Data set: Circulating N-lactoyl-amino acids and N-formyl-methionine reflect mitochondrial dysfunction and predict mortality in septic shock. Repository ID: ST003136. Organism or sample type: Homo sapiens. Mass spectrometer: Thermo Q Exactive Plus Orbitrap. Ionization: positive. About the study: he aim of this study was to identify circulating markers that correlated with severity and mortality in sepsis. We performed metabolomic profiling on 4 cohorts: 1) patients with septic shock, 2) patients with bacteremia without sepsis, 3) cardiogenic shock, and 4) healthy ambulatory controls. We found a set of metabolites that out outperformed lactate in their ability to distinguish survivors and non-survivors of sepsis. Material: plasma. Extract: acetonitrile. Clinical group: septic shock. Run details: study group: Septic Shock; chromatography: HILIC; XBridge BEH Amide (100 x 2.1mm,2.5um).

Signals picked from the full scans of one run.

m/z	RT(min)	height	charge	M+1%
230.046	3.72	1.4e5	-	-
167.107	3.72	1.3e5	-	-
656.069	3.72	1.3e5	-	-
723.052	3.72	1.3e5	-	-
603.064	3.72	1.1e5	1	60
100.039	3.72	1.1e5	-	-
90.055	3.72	1.0e5	-	-
649.322	3.72	9.2e4	-	-
664.057	3.72	9.0e4	-	-
134.060	3.72	8.5e4	-	-
238.068	3.72	7.9e4	-	-
221.041	3.72	7.6e4	-	-
365.550	3.72	7.4e4	-	-
271.206	3.72	7.3e4	-	-
132.066	3.72	7.3e4	-	-
271.227	3.72	7.2e4	-	-
586.213	3.72	7.1e4	-	-
140.045	3.72	6.7e4	-	-
108.081	3.72	6.4e4	-	-
161.046	3.72	6.3e4	-	-
118.050	3.72	6.2e4	-	-
310.550	3.72	6.1e4	-	-
651.338	3.72	5.7e4	-	-
554.556	3.72	5.2e4	-	-
79.894	3.72	5.0e4	-	-
565.856	3.72	4.9e4	-	-
95.024	3.72	4.9e4	-	-
194.070	3.72	4.9e4	-	-
105.090	3.72	4.8e4	-	-
153.066	3.72	4.7e4	-	-
297.242	3.72	4.7e4	-	-
821.070	3.72	4.6e4	-	-
113.046	3.72	4.3e4	-	-
253.216	3.72	4.2e4	-	-
144.066	3.74	6.5e5	1	11
398.275	3.74	3.9e5	-	-
76.039	3.74	3.1e5	-	-
217.107	3.74	2.8e5	-	-
175.112	3.74	2.7e5	-	-
224.092	3.74	2.4e5	-	-
